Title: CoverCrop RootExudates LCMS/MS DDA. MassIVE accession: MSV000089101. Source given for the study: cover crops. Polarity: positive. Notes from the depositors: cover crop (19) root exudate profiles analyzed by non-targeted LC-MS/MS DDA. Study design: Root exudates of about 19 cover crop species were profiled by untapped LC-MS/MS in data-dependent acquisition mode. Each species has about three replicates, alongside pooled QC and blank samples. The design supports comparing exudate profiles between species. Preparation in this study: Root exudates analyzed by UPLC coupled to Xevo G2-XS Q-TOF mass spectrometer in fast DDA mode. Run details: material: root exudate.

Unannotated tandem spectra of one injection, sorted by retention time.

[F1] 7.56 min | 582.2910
121.0717 (59), 135.0676 (62), 239.1679 (84), 261.1058 (67), 261.1942 (93), 331.0424 (52), 411.1689 (48), 447.6922 (100), 484.9156 (87), 492.2254 (87), 519.3213 (49), 563.1718 (87), 565.2895 (69), 573.3008 (67)

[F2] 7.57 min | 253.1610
119.0865 (34), 143.0867 (40), 145.0648 (53), 147.1192 (100), 162.0999 (42), 163.1499 (40), 167.0988 (42), 174.1432 (33), 185.1369 (44), 195.1240 (55), 197.1333 (36), 210.1284 (37), 236.1463 (48), 253.1637 (82)

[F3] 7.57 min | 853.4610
414.1602 (2), 437.1940 (3), 438.2257 (100), 438.2426 (29), 439.2303 (19), 465.3018 (3), 492.2499 (3), 517.3364 (3), 529.4560 (2), 632.6467 (2)

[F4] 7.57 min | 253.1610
81.0735 (37), 93.0709 (43), 95.0886 (40), 116.0533 (36), 117.0774 (37), 143.0901 (77), 157.1133 (57), 180.0827 (37), 184.1289 (45), 196.1220 (76), 197.1359 (37), 211.1372 (100), 239.1728 (49), 253.1595 (89)

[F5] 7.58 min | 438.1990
269.1832 (3), 355.2404 (2), 394.1996 (100), 395.1997 (12), 395.2162 (3), 421.3188 (3)

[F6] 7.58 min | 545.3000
134.0656 (2), 302.1661 (2), 315.2090 (3), 426.2628 (100), 427.2695 (17), 445.2763 (2), 455.2133 (2), 527.2980 (3), 528.3093 (2)

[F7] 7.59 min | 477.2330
134.0617 (96), 134.0717 (33), 159.0851 (48), 160.1209 (33), 257.0882 (35), 257.2393 (28), 284.1853 (27), 315.1896 (39), 373.1734 (25), 377.1753 (41), 419.2690 (34), 434.1902 (100), 436.2096 (41), 442.1834 (28)

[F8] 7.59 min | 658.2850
120.0430 (13), 159.0808 (100), 173.0701 (10), 229.0837 (12), 385.2779 (10), 493.2463 (12), 494.2581 (11), 503.2302 (13), 503.2481 (22), 504.2558 (9), 521.2556 (80), 522.2529 (20), 640.3138 (10), 658.2844 (39)

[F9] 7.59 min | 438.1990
95.0867 (6), 145.1088 (7), 157.1012 (4), 177.1652 (4), 192.0207 (6), 197.1442 (4), 227.1470 (5), 248.1450 (4), 258.1296 (4), 296.1812 (3), 363.2424 (6), 394.2003 (100), 395.2030 (8), 397.2033 (3)

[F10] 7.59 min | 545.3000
133.0941 (3), 149.1457 (3), 152.0750 (3), 216.1940 (4), 344.1888 (4), 358.2896 (3), 363.3725 (3), 409.7021 (7), 421.2318 (3), 426.2625 (100), 427.2695 (22), 475.7758 (3), 504.3018 (3), 527.3155 (3)

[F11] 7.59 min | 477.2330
134.0571 (56), 134.0654 (58), 163.1534 (35), 193.0854 (30), 224.1164 (39), 287.1252 (29), 313.2151 (27), 434.1975 (91), 436.2012 (28), 437.1852 (100), 437.2101 (51), 459.2430 (29), 462.2998 (32), 469.2507 (24)

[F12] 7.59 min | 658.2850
117.0936 (10), 159.0832 (100), 173.0558 (10), 341.2110 (21), 349.2142 (11), 415.2170 (13), 427.2132 (16), 493.2470 (13), 493.2718 (16), 503.2471 (11), 503.2730 (12), 521.2565 (73), 522.2649 (37), 658.2776 (18)

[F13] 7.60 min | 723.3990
175.1497 (9), 187.1446 (6), 205.1583 (11), 223.1657 (5), 223.1764 (4), 231.1430 (5), 433.3099 (5), 434.3151 (7), 451.3218 (13), 469.3390 (14), 470.3347 (4), 601.3730 (100), 602.3742 (30), 602.3985 (12)

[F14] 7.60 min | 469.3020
95.0945 (24), 107.0917 (27), 137.0716 (22), 139.1181 (18), 147.1201 (55), 187.1488 (32), 189.1362 (19), 205.1594 (100), 213.1271 (26), 227.1410 (32), 227.1497 (21), 231.1396 (43), 433.3197 (31), 451.3206 (62)

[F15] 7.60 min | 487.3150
121.1034 (35), 175.1528 (25), 187.1520 (45), 205.1580 (47), 221.1959 (21), 223.1686 (31), 259.1097 (38), 263.0907 (20), 327.1908 (24), 355.1998 (30), 451.3174 (36), 469.3220 (55), 487.3081 (100), 487.3217 (44)

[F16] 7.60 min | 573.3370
145.1008 (35), 147.1218 (50), 187.1576 (29), 191.1131 (26), 203.1505 (40), 205.1534 (34), 205.1600 (86), 257.1910 (32), 296.1837 (26), 351.1712 (55), 442.1651 (27), 450.8524 (47), 451.3246 (100), 551.2808 (27)

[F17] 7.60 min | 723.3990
175.1497 (8), 187.1495 (5), 205.1605 (5), 223.1676 (4), 231.1367 (8), 415.2993 (5), 433.3119 (11), 434.3136 (4), 451.3195 (13), 469.3344 (21), 573.3597 (4), 601.3715 (100), 602.3787 (36), 723.4011 (10)

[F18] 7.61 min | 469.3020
133.1002 (27), 147.1161 (40), 159.1276 (29), 175.1479 (35), 187.1507 (100), 202.1714 (33), 209.1343 (27), 231.1390 (50), 251.1883 (36), 371.2106 (27), 373.2850 (29), 409.3150 (37), 433.3112 (29), 451.3259 (31)

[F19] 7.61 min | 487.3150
113.0707 (33), 179.0889 (33), 183.1194 (58), 185.1366 (32), 201.1324 (25), 205.1618 (100), 209.1366 (31), 231.1403 (51), 410.3148 (26), 414.2549 (49), 425.3052 (28), 451.3199 (38), 469.3421 (27), 470.3586 (31)

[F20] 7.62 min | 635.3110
134.0620 (97), 152.0677 (59), 152.0776 (100), 213.1807 (30), 259.2180 (25), 285.1880 (24), 393.8341 (21), 406.2287 (41), 467.3098 (22), 477.2709 (37), 485.3327 (22), 491.8273 (22), 519.2310 (25), 617.3457 (46)

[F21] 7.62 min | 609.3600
173.1321 (55), 180.1034 (52), 187.1592 (51), 223.1618 (47), 229.0496 (100), 230.0481 (43), 307.1432 (51), 355.2218 (61), 362.6809 (43), 469.3352 (85), 469.3538 (44), 482.7283 (49), 560.3056 (69), 562.7581 (43)

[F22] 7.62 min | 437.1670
79.0550 (24), 97.0727 (29), 189.1268 (25), 209.0992 (24), 230.1676 (34), 265.1602 (25), 269.2002 (25), 270.1566 (29), 271.2077 (38), 337.1876 (48), 378.2894 (32), 394.2005 (100), 394.2137 (78), 419.2382 (33)

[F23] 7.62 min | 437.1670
105.0776 (30), 135.0374 (29), 199.1090 (33), 207.0622 (34), 211.1544 (30), 239.1392 (40), 269.1116 (32), 276.1533 (58), 378.2819 (31), 394.2021 (68), 401.2601 (33), 403.2733 (29), 420.2218 (31), 437.1670 (100)

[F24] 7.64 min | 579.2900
171.0875 (57), 205.0921 (62), 301.0872 (97), 301.1552 (85), 344.9666 (65), 411.3275 (73), 417.3362 (97), 450.2745 (100), 458.7006 (58), 521.2896 (62), 542.8106 (65), 562.1977 (60), 562.8120 (87), 563.3016 (95)

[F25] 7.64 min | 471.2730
118.0780 (41), 207.0715 (33), 208.1572 (53), 253.2048 (40), 327.2029 (32), 343.1409 (100), 344.1422 (40), 344.1531 (38), 357.0951 (28), 383.2950 (27), 408.3146 (27), 431.1434 (52), 431.2317 (27), 471.2798 (88)

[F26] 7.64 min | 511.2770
107.0861 (48), 133.1076 (40), 189.1313 (44), 193.0945 (39), 285.1815 (40), 344.1183 (56), 392.1143 (43), 403.0480 (39), 410.1597 (61), 471.2686 (39), 471.3156 (49), 493.3007 (100), 494.3087 (54), 497.3004 (57)

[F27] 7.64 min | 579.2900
112.1162 (40), 220.1005 (38), 283.2213 (44), 307.1673 (53), 378.1018 (100), 422.2169 (41), 426.1552 (51), 446.7310 (38), 484.2755 (61), 521.2328 (51), 537.2935 (39), 546.7292 (37), 561.3004 (38), 570.8066 (56)

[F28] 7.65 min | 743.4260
89.0584 (3), 122.0416 (9), 143.0808 (7), 189.1257 (3), 257.0824 (3), 265.1129 (3), 299.0552 (3), 408.2125 (3), 549.6546 (3), 567.7311 (3), 591.7364 (3), 678.2759 (3), 702.7876 (4), 743.4301 (100)

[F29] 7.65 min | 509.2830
107.0856 (31), 125.0633 (58), 171.0581 (26), 171.0703 (29), 221.0910 (28), 261.1555 (45), 265.1094 (100), 381.1963 (27), 397.1886 (27), 428.3482 (25), 451.2723 (25), 453.2079 (28), 463.1266 (30), 492.2487 (42)

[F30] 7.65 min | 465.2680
99.0832 (31), 202.1082 (29), 228.1664 (32), 277.1470 (69), 311.1764 (81), 316.0899 (59), 331.2211 (41), 349.2404 (34), 405.2529 (100), 406.2110 (43), 425.1978 (30), 425.2353 (47), 425.2692 (65), 429.2632 (38)

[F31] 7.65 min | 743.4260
152.0800 (28), 187.1321 (30), 305.1719 (35), 355.1190 (42), 436.0420 (100), 475.2697 (57), 500.2659 (40), 590.3593 (33), 604.0966 (28), 622.8926 (28), 686.0774 (57), 691.3469 (36), 703.8386 (36), 717.3885 (30)

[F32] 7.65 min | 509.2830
169.0840 (64), 177.0558 (55), 217.1619 (61), 222.0932 (58), 307.1233 (62), 359.1496 (77), 367.1402 (62), 371.1870 (100), 422.2216 (56), 423.2573 (83), 427.2847 (68), 469.2206 (58), 469.3354 (74), 481.2797 (85)

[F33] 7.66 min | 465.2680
107.0854 (49), 107.0915 (37), 133.0945 (44), 149.0327 (36), 173.0741 (100), 185.1384 (38), 186.0575 (62), 284.1103 (35), 349.1577 (47), 365.2502 (40), 377.2751 (42), 420.1236 (56), 420.3392 (35), 449.2891 (42)

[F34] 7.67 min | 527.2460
117.0589 (29), 137.0611 (38), 143.1121 (29), 281.1047 (100), 337.1829 (42), 381.1951 (32), 401.2056 (49), 468.2430 (43), 473.3218 (42), 475.2598 (40), 487.3475 (28), 488.1858 (40), 491.3021 (54), 510.2944 (64)

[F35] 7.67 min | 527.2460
124.1167 (53), 133.0842 (79), 161.1380 (45), 162.0965 (47), 206.9810 (36), 223.1413 (47), 248.1251 (35), 270.1749 (29), 396.3474 (79), 413.1919 (37), 467.2915 (31), 472.2690 (44), 487.3063 (100), 510.4152 (39)

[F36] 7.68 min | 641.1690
121.0366 (14), 133.0820 (13), 152.0667 (12), 207.0666 (15), 229.0444 (100), 229.0613 (77), 230.0766 (12), 341.2132 (17), 373.2122 (13), 413.1297 (15), 436.1060 (18), 479.1837 (17), 557.1559 (15), 595.3300 (33)

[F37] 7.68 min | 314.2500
83.0881 (48), 109.0299 (33), 132.0887 (32), 140.0103 (69), 143.0852 (41), 157.1047 (32), 173.1344 (48), 191.0434 (36), 203.1599 (37), 214.9794 (33), 219.1393 (100), 297.1420 (38), 299.1048 (49), 300.1440 (53)

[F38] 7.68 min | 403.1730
83.0906 (38), 134.0497 (37), 134.0585 (62), 134.0695 (64), 135.0656 (37), 177.0919 (35), 221.1259 (43), 235.1405 (100), 267.1641 (81), 281.1438 (35), 295.1542 (43), 316.1012 (49), 321.1931 (35), 363.2277 (36)

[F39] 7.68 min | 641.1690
173.0627 (12), 177.0959 (17), 229.0469 (100), 229.0692 (38), 247.1891 (11), 329.1265 (14), 413.1266 (29), 435.0962 (21), 435.1162 (18), 529.2184 (15), 588.8128 (12), 601.2416 (13), 610.1738 (12), 616.3624 (18)

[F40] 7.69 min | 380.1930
105.0755 (11), 123.1164 (12), 125.0240 (11), 164.1082 (13), 165.0931 (28), 253.1169 (21), 277.0420 (19), 291.1967 (10), 339.1635 (12), 340.1813 (12), 340.2014 (13), 341.2015 (69), 341.2194 (100), 352.1878 (12)

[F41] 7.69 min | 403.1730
109.1096 (38), 151.0758 (31), 159.1161 (82), 203.1134 (35), 209.1415 (48), 212.1603 (39), 229.1178 (55), 249.1579 (36), 267.1555 (78), 267.1713 (100), 272.1883 (39), 295.1519 (34), 345.2027 (41), 363.2159 (58)

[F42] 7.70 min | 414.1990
152.0314 (3), 267.1765 (10), 268.1796 (3), 285.1848 (5), 285.1982 (2), 295.1805 (4), 327.1900 (4), 327.2067 (2), 350.2148 (3), 354.2106 (5), 356.1893 (13), 373.1987 (100), 374.2019 (16), 396.2189 (13)

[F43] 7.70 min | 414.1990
267.1664 (5), 267.1785 (8), 269.1955 (9), 295.1670 (6), 295.1789 (7), 327.1921 (5), 327.2086 (4), 354.2077 (5), 356.1781 (5), 356.1909 (15), 373.2006 (100), 374.2054 (10), 396.2165 (23), 396.2361 (5)

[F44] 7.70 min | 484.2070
121.0340 (23), 271.2087 (28), 339.1850 (100), 339.2028 (41), 340.1896 (39), 365.0843 (23), 383.1742 (59), 383.1921 (35), 399.1723 (25), 412.2195 (30), 415.0775 (26), 422.2270 (52), 440.2001 (34), 467.2269 (35)

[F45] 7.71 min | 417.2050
120.0662 (27), 152.9923 (53), 156.0919 (35), 187.1159 (69), 196.1293 (27), 243.1021 (40), 254.1992 (48), 272.2057 (57), 287.0804 (28), 327.1979 (100), 334.2085 (43), 354.2026 (29), 360.2670 (35), 371.1668 (37)

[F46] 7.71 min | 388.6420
157.0409 (7), 173.0553 (100), 174.0544 (12), 224.0809 (13), 253.0534 (43), 307.1450 (13), 313.0728 (16), 313.0854 (12), 314.0826 (16), 322.1483 (7), 329.1399 (7), 345.0956 (7), 359.1765 (10), 363.1126 (9)

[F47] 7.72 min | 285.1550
81.0699 (35), 81.0750 (40), 93.0696 (33), 105.0697 (96), 119.0872 (53), 120.0249 (35), 131.0954 (52), 141.0727 (30), 145.1020 (59), 155.0889 (51), 209.1319 (43), 225.1670 (32), 227.1452 (100), 267.1734 (45)

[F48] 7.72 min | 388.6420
100.0800 (7), 138.0557 (6), 161.1313 (6), 173.0550 (100), 182.0843 (8), 253.0533 (16), 254.0646 (8), 307.1445 (7), 313.0694 (18), 323.2009 (8), 329.1359 (6), 329.1553 (7), 335.6532 (9), 363.1020 (10)

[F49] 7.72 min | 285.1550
81.0702 (100), 105.0701 (79), 119.0895 (81), 121.1069 (69), 133.1000 (83), 143.0851 (95), 145.0990 (73), 157.1015 (99), 169.1045 (66), 171.0859 (67), 171.1136 (71), 185.1360 (60), 209.1323 (79), 225.1680 (73)

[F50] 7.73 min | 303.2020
105.0724 (16), 119.0874 (39), 143.0846 (28), 145.1027 (100), 159.1146 (19), 173.1310 (19), 185.1357 (32), 187.1475 (31), 189.1631 (17), 201.1715 (19), 203.1396 (16), 285.2242 (39), 286.2191 (25), 286.2383 (18)

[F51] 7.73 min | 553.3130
172.1156 (34), 291.0020 (34), 299.1754 (38), 316.6612 (32), 333.1858 (33), 374.1918 (32), 387.9465 (32), 417.0851 (32), 427.7183 (35), 512.3232 (100), 513.3117 (40), 513.3417 (74), 513.3740 (39), 535.3069 (89)

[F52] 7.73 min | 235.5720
105.0287 (14), 105.0376 (11), 105.0732 (12), 150.1024 (21), 166.0751 (15), 172.1269 (18), 191.0966 (16), 194.0811 (10), 194.1013 (12), 207.1096 (26), 221.0941 (10), 221.1200 (100), 221.1350 (18), 222.1279 (17)

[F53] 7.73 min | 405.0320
79.0545 (27), 100.1114 (32), 121.0981 (25), 147.1240 (29), 153.0379 (25), 153.0800 (27), 161.0434 (43), 164.0754 (100), 205.1118 (26), 213.0953 (22), 231.1555 (24), 244.1182 (21), 364.7319 (23), 365.1980 (32)

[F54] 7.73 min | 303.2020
81.0731 (39), 97.0642 (39), 105.0659 (39), 105.0722 (59), 119.0845 (60), 131.0856 (76), 143.0856 (64), 145.0985 (84), 145.1072 (54), 159.1160 (52), 185.1337 (43), 187.1480 (100), 267.2145 (56), 285.2238 (59)

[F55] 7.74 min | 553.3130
100.0875 (100), 164.0748 (54), 173.0645 (53), 207.1323 (51), 213.1360 (51), 251.1547 (86), 285.0637 (86), 357.1091 (54), 365.1792 (53), 398.1605 (56), 463.1226 (74), 512.3062 (67), 514.1397 (61), 515.7874 (60)

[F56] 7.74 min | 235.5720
96.0786 (5), 105.0711 (10), 109.1089 (4), 119.0829 (6), 120.0921 (4), 120.9557 (5), 153.0157 (6), 171.1171 (8), 188.1199 (4), 194.1120 (9), 217.1683 (4), 221.1004 (7), 221.1204 (100), 222.1045 (7)

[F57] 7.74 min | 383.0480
191.0920 (6), 207.0856 (7), 323.0545 (7), 327.1628 (8), 337.0676 (10), 338.0742 (7), 340.0607 (65), 341.0595 (9), 342.2146 (5), 343.2262 (65), 354.0769 (6), 355.0822 (100), 356.0833 (12), 365.0686 (6)

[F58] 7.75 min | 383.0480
211.0799 (4), 311.1758 (4), 323.0553 (8), 337.0720 (16), 340.0570 (71), 341.0636 (9), 341.2116 (7), 342.2134 (19), 343.2036 (5), 343.2252 (82), 354.0761 (4), 355.0833 (100), 356.0847 (11), 365.0666 (8)

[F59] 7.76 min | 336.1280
93.0356 (21), 126.0711 (10), 174.0195 (100), 184.0809 (9), 189.1619 (8), 193.0822 (11), 201.0528 (6), 222.0844 (12), 227.1903 (11), 253.1286 (8), 260.1594 (7), 272.2238 (10), 291.1859 (9), 319.2340 (8)

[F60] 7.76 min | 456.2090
142.0541 (16), 165.1383 (14), 192.0261 (58), 205.1732 (12), 222.0814 (12), 287.1990 (48), 288.1967 (15), 394.2023 (16), 412.2127 (56), 420.2168 (61), 438.2035 (18), 438.2222 (100), 439.2336 (35), 439.2456 (16)
